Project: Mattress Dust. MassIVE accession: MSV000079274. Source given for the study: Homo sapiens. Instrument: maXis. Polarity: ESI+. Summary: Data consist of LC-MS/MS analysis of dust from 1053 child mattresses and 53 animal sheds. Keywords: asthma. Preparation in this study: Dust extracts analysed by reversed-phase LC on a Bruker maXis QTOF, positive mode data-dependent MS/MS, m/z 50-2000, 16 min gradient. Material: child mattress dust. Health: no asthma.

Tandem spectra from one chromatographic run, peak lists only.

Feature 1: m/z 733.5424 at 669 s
```
* mz:184.0743 y:3
* mz:595.4716 y:3
* mz:731.4595 y:1
* mz:731.5243 y:2
* mz:733.5416 y:100
```

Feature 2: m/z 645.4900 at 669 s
```
* mz:645.4893 y:100
```

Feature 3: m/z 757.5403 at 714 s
```
* mz:227.2014 y:10
* mz:228.2064 y:5
* mz:309.2770 y:4
* mz:757.5434 y:100
```

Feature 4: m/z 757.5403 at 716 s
```
* mz:184.0764 y:4
* mz:227.2000 y:5
* mz:228.2065 y:5
* mz:757.5406 y:100
```

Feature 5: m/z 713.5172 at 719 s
```
* mz:713.5176 y:100
```

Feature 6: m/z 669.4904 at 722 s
```
* mz:283.2628 y:31
* mz:284.2710 y:7
* mz:309.2794 y:24
* mz:310.2871 y:11
* mz:311.2946 y:78
* mz:312.3001 y:20
* mz:666.6334 y:17
* mz:667.6436 y:11
* mz:669.4910 y:100
```

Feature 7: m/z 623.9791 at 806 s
```
* mz:621.5104 y:12
* mz:622.4753 y:100
* mz:623.9734 y:9
```

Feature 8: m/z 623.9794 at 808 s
```
* mz:621.5095 y:13
* mz:622.4769 y:100
* mz:623.9786 y:10
```

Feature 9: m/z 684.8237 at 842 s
```
* mz:115.1151 y:39
* mz:173.1536 y:100
* mz:185.1343 y:60
* mz:214.1572 y:41
* mz:371.2432 y:42
* mz:427.2955 y:59
* mz:679.4616 y:43
```
